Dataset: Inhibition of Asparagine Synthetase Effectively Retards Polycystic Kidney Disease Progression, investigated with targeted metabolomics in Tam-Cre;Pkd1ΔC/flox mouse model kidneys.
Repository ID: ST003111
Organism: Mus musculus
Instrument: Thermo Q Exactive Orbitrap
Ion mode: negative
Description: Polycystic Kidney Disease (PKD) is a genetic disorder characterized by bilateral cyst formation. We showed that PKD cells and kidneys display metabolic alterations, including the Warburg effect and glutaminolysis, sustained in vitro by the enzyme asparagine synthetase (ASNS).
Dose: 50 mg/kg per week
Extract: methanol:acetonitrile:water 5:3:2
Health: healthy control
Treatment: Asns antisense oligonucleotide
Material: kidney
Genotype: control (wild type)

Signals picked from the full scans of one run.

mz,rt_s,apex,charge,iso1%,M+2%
167.144,130,1.0e5,-,-,-
523.295,130,9.9e4,-,-,-
421.148,130,9.8e4,-,-,-
455.276,130,7.5e4,-,-,-
585.492,130,7.4e4,-,-,-
815.487,131,2.5e5,1,47,-
293.176,131,1.9e5,-,-,-
97.328,131,1.6e5,-,-,-
93.824,131,1.2e5,-,-,-
307.078,131,1.1e5,-,-,-
457.212,131,1.1e5,-,-,-
289.087,131,8.5e4,-,-,-
185.082,131,7.5e4,-,-,-
117.929,131,9.6e5,-,-,-
96.168,131,4.4e5,-,-,-
315.197,131,3.4e5,1,25,-
965.428,131,1.7e5,1,65,-
404.292,131,1.6e5,-,-,-
253.181,131,1.6e5,-,-,-
331.192,131,1.0e5,-,-,-
503.163,131,9.2e4,-,-,-
360.193,131,7.6e4,-,-,-
512.240,131,7.3e5,-,-,-
194.082,131,5.2e5,-,-,-
96.279,131,1.8e5,-,-,-
617.482,131,1.6e5,-,-,-
297.171,131,1.6e5,-,-,-
383.175,131,5.7e5,-,-,-
357.247,131,2.0e5,-,-,-
339.236,131,1.9e5,-,-,-
461.349,131,7.8e4,-,-,-
611.402,132,3.7e5,1,45,-
413.166,132,2.7e5,-,-,-
327.218,132,2.2e5,-,-,-
405.304,132,2.0e5,-,-,-
343.267,132,1.9e5,-,-,-
421.299,132,1.7e5,-,-,-
421.263,132,1.7e5,-,-,-
687.579,132,1.3e5,-,-,-
93.824,132,1.2e5,-,-,-
267.197,132,1.2e5,-,-,-
427.201,132,9.6e4,-,-,-
501.110,132,7.8e4,-,-,-
389.274,132,5.4e5,1,23,-
223.170,132,1.9e5,-,-,-
93.501,132,1.7e5,-,-,-
363.185,132,1.1e5,-,-,-
253.144,132,1.1e5,-,-,-
219.088,132,1.0e5,-,-,-
312.254,132,9.0e4,-,-,-
306.197,132,8.0e5,-,-,-
566.346,132,7.8e5,1,29,-
403.325,132,6.3e5,-,-,-
473.385,132,4.7e5,-,-,-
868.607,132,4.4e5,-,-,-
443.196,132,3.9e5,-,-,-
509.261,132,3.0e5,1,35,-
791.487,132,2.8e5,1,61,-
391.289,132,2.8e5,1,21,-
525.434,132,2.5e5,1,41,-
366.163,132,2.4e5,-,-,-
501.344,132,1.6e5,-,-,-
870.621,132,1.6e5,-,-,-
309.207,132,1.1e5,-,-,-
779.590,132,1.1e5,1,63,-
547.422,132,1.1e5,-,-,-
677.449,132,1.0e5,-,-,-
556.317,132,1.0e5,-,-,-
793.534,132,8.5e4,-,-,-
794.529,132,8.4e4,-,-,-
385.154,132,8.4e4,-,-,-
534.354,132,7.4e4,-,-,-
428.874,133,7.8e5,-,-,-
343.228,133,6.1e5,1,22,-
430.871,133,6.1e5,-,-,-
311.223,133,5.1e5,1,22,-
225.150,133,4.8e5,-,-,-
474.879,133,4.3e5,-,-,-
426.877,133,4.0e5,-,-,-
476.876,133,2.9e5,-,-,-
318.905,133,2.7e5,-,-,-
488.895,133,2.6e5,-,-,-
417.268,133,2.5e5,-,-,-
403.252,133,2.4e5,-,-,-
432.868,133,2.3e5,-,-,-
97.328,133,2.1e5,-,-,-
535.413,133,2.0e5,-,-,-
490.892,133,2.0e5,-,-,-
472.882,133,1.9e5,-,-,-
638.277,133,1.8e5,-,-,-
316.908,133,1.7e5,-,-,-
819.549,133,1.2e5,-,-,-
478.873,133,1.1e5,-,-,-
320.902,133,9.8e4,-,-,-
489.147,133,9.0e4,-,-,-
348.203,133,8.2e4,-,-,-
598.371,133,8.0e4,-,-,-
760.492,133,7.7e4,-,-,-
323.223,133,8.7e4,-,-,-
391.270,133,8.1e4,-,-,-
330.265,133,7.4e4,-,-,-
269.212,133,3.4e5,-,-,-
412.171,133,3.1e5,-,-,-
381.195,133,2.1e5,-,-,-
427.182,133,2.0e5,-,-,-
813.539,133,1.0e5,-,-,-
403.289,133,6.9e5,-,-,-
315.254,133,6.1e5,-,-,-
917.427,133,2.7e5,-,-,-
361.278,133,1.8e5,-,-,-
653.358,133,1.6e5,-,-,-
378.301,133,1.3e5,-,-,-
93.824,133,1.3e5,-,-,-
384.176,133,1.2e5,-,-,-
99.020,133,7.5e4,-,-,-
480.310,134,6.9e5,1,29,-
764.550,134,5.6e5,1,31,-
587.471,134,4.7e5,-,-,-
91.022,134,4.3e5,-,-,-
299.223,134,1.9e5,-,-,-
183.139,134,1.7e5,-,-,-
137.892,134,1.6e5,-,-,-
385.260,134,1.2e5,-,-,-
285.083,134,9.9e4,-,-,-
314.078,134,6.8e5,-,-,-
90.834,134,6.4e5,-,-,-
767.487,134,5.3e5,1,37,-
315.075,134,4.8e5,-,-,-
249.150,134,3.1e5,-,-,-
90.946,134,3.0e5,-,-,-
297.047,134,2.9e5,-,-,-
563.380,134,2.9e5,-,-,-
96.392,134,2.7e5,-,-,-
869.611,134,2.6e5,-,-,-
307.200,134,1.8e5,-,-,-
855.504,134,1.6e5,-,-,-
308.198,134,1.4e5,-,-,-
377.273,134,1.1e5,-,-,-
342.247,134,1.1e5,-,-,-
702.597,134,1.0e5,-,-,-
135.895,134,6.5e5,-,-,-
132.900,134,3.2e5,-,-,-
315.197,134,2.3e5,-,-,-
349.234,134,1.2e5,-,-,-
837.548,134,1.1e5,-,-,-
127.040,134,9.7e4,-,-,-
807.501,134,7.2e4,-,-,-
611.037,134,3.7e5,-,-,-
233.155,134,3.4e5,-,-,-
597.021,134,3.2e5,-,-,-
129.056,134,2.4e5,-,-,-
495.300,134,1.1e5,-,-,-
325.239,134,1.1e5,-,-,-
579.390,134,9.0e4,-,-,-
389.326,135,4.7e5,-,-,-
375.309,135,2.8e5,-,-,-
820.560,135,1.0e5,-,-,-
592.364,135,8.9e4,-,-,-
365.233,135,8.0e4,-,-,-
881.518,135,7.6e5,1,55,-
88.167,135,6.8e5,-,-,-
874.491,135,5.3e5,1,50,-
454.275,135,4.5e5,1,21,-
93.725,135,3.1e5,-,-,-
747.518,135,3.1e5,1,62,-
112.988,135,2.8e5,-,-,-
88.279,135,2.8e5,-,-,-
269.118,135,2.0e5,-,-,-
808.513,135,1.9e5,1,62,-
136.863,135,1.6e5,-,-,-
388.155,135,1.6e5,-,-,-
712.486,135,1.6e5,2,57,-
946.588,135,1.5e5,-,-,-
723.497,135,1.5e5,-,-,-
787.532,135,1.4e5,-,-,-
93.836,135,1.4e5,-,-,-
93.824,135,1.3e5,-,-,-
90.059,135,1.3e5,-,-,-
760.513,135,1.0e5,-,-,-
389.255,135,1.0e5,-,-,-
786.508,135,9.9e4,-,-,-
399.275,135,9.0e4,-,-,-
856.605,135,7.2e4,-,-,-
834.529,135,7.1e5,1,52,27
313.181,135,6.7e5,-,-,-
374.172,135,4.3e5,-,-,-
465.307,135,3.6e5,-,-,-
579.357,135,2.8e5,-,-,-
243.197,135,2.7e5,-,-,-
446.170,135,2.7e5,-,-,-
645.531,135,2.6e5,-,-,-
643.477,135,1.9e5,-,-,-
646.534,135,1.9e5,-,-,-
893.428,135,1.8e5,-,-,-
407.283,135,1.7e5,-,-,-
537.311,135,1.6e5,-,-,-
838.560,135,1.6e5,-,-,-
767.543,135,1.4e5,-,-,-
353.210,135,1.3e5,-,-,-
389.336,135,1.3e5,-,-,-
487.206,135,1.2e5,-,-,-
724.989,135,1.1e5,2,115,-
758.498,135,1.1e5,-,-,-
794.529,135,9.3e4,-,-,-
307.205,135,7.6e4,-,-,-
241.108,135,7.1e4,-,-,-
313.238,136,6.4e5,1,33,-
512.240,136,3.3e5,-,-,-
404.328,136,1.8e5,-,-,-
593.873,136,1.3e5,-,-,-
375.272,136,1.2e5,-,-,-
418.271,136,9.4e4,-,-,-
343.177,136,7.4e4,-,-,-
467.302,136,7.4e4,-,-,-
288.218,136,7.6e5,-,-,-
83.025,136,5.5e5,-,-,-
278.189,136,3.2e5,-,-,-
96.615,136,1.5e5,-,-,-
298.156,136,1.4e5,-,-,-
96.727,136,7.4e4,-,-,-
461.177,136,3.1e5,-,-,-
447.161,136,2.5e5,-,-,-
419.152,136,2.2e5,-,-,-
383.281,136,1.0e5,-,-,-
743.487,136,3.9e5,1,45,-
325.079,136,3.5e5,-,-,-
469.292,136,1.3e5,-,-,-
287.223,136,1.2e5,-,-,-
223.028,136,1.1e5,-,-,-
370.177,137,4.5e5,-,-,-
295.228,137,4.2e5,-,-,-
327.254,137,3.7e5,-,-,-
766.539,137,2.6e5,-,-,-
293.212,137,1.2e5,-,-,-
375.273,137,9.5e4,-,-,-
624.204,137,8.0e4,-,-,-
452.294,137,1.2e5,-,-,-
134.047,137,1.1e5,-,-,-
71.014,137,1.0e5,-,-,-
539.326,137,9.8e4,-,-,-
89.024,137,2.6e5,-,-,-
97.328,137,2.1e5,-,-,-
241.181,137,1.4e5,-,-,-
496.246,137,1.4e5,-,-,-
671.465,137,8.9e4,-,-,-
455.277,137,8.6e4,-,-,-
297.280,137,8.3e4,-,-,-
467.232,137,1.4e5,-,-,-
723.981,137,1.2e5,-,-,-
108.423,137,9.2e4,-,-,-
341.196,137,8.8e4,-,-,-
122.976,137,8.6e4,-,-,-
426.301,137,8.0e4,-,-,-
147.959,138,1.7e5,-,-,-
248.582,138,1.4e5,-,-,-
399.275,138,1.4e5,-,-,-
405.286,138,1.1e5,-,-,-
869.427,138,8.3e4,-,-,-
261.985,138,8.2e4,-,-,-
221.155,138,8.4e5,-,-,-
132.868,138,6.6e5,-,-,-
85.501,138,3.4e5,-,-,-
599.508,138,1.6e5,-,-,-
85.612,138,1.3e5,-,-,-
93.949,138,1.3e5,-,-,-
192.083,138,1.3e5,-,-,-
131.035,138,9.3e4,-,-,-
596.334,138,3.8e5,-,-,-
115.004,138,1.5e5,-,-,-
241.217,138,1.1e5,-,-,-
217.072,138,9.9e4,-,-,-
461.349,138,9.7e4,-,-,-
98.025,138,8.6e4,-,-,-
793.536,138,7.2e4,-,-,-
860.593,138,8.7e5,1,54,9
886.608,138,7.4e5,1,46,17
277.184,138,4.8e5,-,-,-
319.228,138,2.8e5,-,-,-
197.155,138,1.8e5,-,-,-
486.704,138,1.6e5,-,-,-
91.170,138,1.5e5,-,-,-
613.033,138,1.4e5,-,-,-
599.018,138,8.6e4,-,-,-
199.997,138,8.5e4,-,-,-
780.592,138,7.4e4,-,-,-
468.290,139,7.1e5,-,-,-
407.266,139,7.0e5,-,-,-
470.261,139,3.4e5,-,-,-
91.058,139,3.1e5,-,-,-
305.216,139,2.4e5,-,-,-
612.329,139,2.0e5,-,-,-
527.450,139,1.1e5,-,-,-
421.148,139,9.7e4,-,-,-
389.292,139,5.1e5,-,-,-
291.200,139,4.5e5,1,31,-
902.522,139,2.2e5,-,-,-
375.280,139,2.1e5,-,-,-
389.288,139,1.9e5,-,-,-
293.179,139,1.8e5,-,-,-
561.438,139,1.4e5,-,-,-
900.506,139,1.1e5,-,-,-
194.049,139,1.1e5,-,-,-
397.254,139,1.1e5,-,-,-
481.302,139,9.8e4,-,-,-
330.292,139,9.6e4,-,-,-
551.363,139,9.1e4,-,-,-
618.484,139,8.8e4,-,-,-
171.066,139,8.3e4,-,-,-
341.270,140,1.5e5,-,-,-
723.479,140,1.1e5,-,-,-
93.824,140,1.0e5,-,-,-
152.002,140,7.6e4,-,-,-
173.082,140,7.3e4,-,-,-
724.485,140,1.2e5,-,-,-
366.168,140,1.0e5,-,-,-
393.296,140,9.7e4,-,-,-
726.499,140,9.3e4,-,-,-
229.108,140,8.5e4,-,-,-
606.380,140,7.3e4,-,-,-
443.242,140,5.4e5,-,-,-
99.926,140,5.3e5,-,-,-
613.560,140,1.4e5,-,-,-
293.212,140,1.1e5,-,-,-
345.168,140,1.1e5,-,-,-
97.947,140,9.8e4,-,-,-
116.939,140,9.4e4,-,-,-
168.989,140,8.2e4,-,-,-
515.450,140,8.8e5,1,43,-
83.025,140,6.4e5,-,-,-
491.359,140,4.1e5,1,18,-
541.375,140,3.0e5,-,-,-
908.538,140,2.4e5,-,-,-
186.158,140,2.2e5,-,-,-
408.269,140,1.5e5,-,-,-
84.009,140,1.2e5,-,-,-
117.056,140,1.0e5,-,-,-
327.180,140,9.7e4,-,-,-
922.491,140,7.3e4,-,-,-
565.466,141,4.3e5,1,29,-
112.955,141,1.5e5,-,-,-
387.294,141,1.1e5,-,-,-
245.013,141,1.1e5,-,-,-
126.936,141,8.0e4,-,-,-
66.010,141,7.4e4,-,-,-
160.038,141,7.3e4,-,-,-
143.035,141,7.2e4,-,-,-
165.041,141,3.6e5,-,-,-
723.981,141,9.7e4,-,-,-
826.560,141,8.2e4,-,-,-
127.040,141,8.2e4,-,-,-
273.135,141,8.1e4,-,-,-
419.320,141,8.0e4,-,-,-
144.923,141,7.4e4,-,-,-
329.288,141,3.5e5,-,-,-
375.308,141,2.0e5,-,-,-
526.203,141,1.5e5,-,-,-
285.244,141,1.4e5,-,-,-
819.546,141,8.4e4,-,-,-
429.214,141,8.8e5,1,28,-
392.309,141,6.0e5,-,-,-
600.204,141,4.0e5,1,31,-
533.352,141,4.0e5,-,-,-
907.534,141,3.6e5,-,-,-
426.188,141,2.2e5,-,-,-
374.255,141,1.4e5,1,40,-
212.002,141,1.3e5,-,-,-
832.599,141,1.3e5,-,-,-
933.534,141,1.2e5,-,-,-
677.449,141,1.2e5,-,-,-
425.364,141,1.1e5,-,-,-
360.239,141,8.7e4,-,-,-
793.535,141,8.7e4,-,-,-
185.082,141,8.5e4,-,-,-
547.422,141,8.5e4,-,-,-
773.533,141,7.9e4,-,-,-
101.934,141,7.5e4,-,-,-
527.253,141,7.4e4,-,-,-
223.170,142,6.1e5,-,-,-
273.186,142,4.6e5,-,-,-
445.239,142,2.5e5,-,-,-
134.866,142,2.4e5,-,-,-
117.932,142,2.4e5,-,-,-
97.328,142,2.4e5,-,-,-
585.529,142,1.9e5,-,-,-
283.228,142,1.9e5,-,-,-
88.391,142,1.7e5,-,-,-
340.203,142,1.6e5,-,-,-
201.077,142,1.2e5,-,-,-
407.283,142,1.1e5,-,-,-
487.205,142,1.1e5,-,-,-
88.503,142,1.0e5,-,-,-
377.273,142,9.3e4,-,-,-
487.268,142,8.6e4,-,-,-
589.469,142,8.5e4,-,-,-
505.375,142,8.3e4,-,-,-
375.309,142,2.0e5,-,-,-
160.937,142,2.0e5,-,-,-
597.368,142,1.8e5,-,-,-
515.235,142,8.7e4,-,-,-
870.623,142,7.5e4,-,-,-
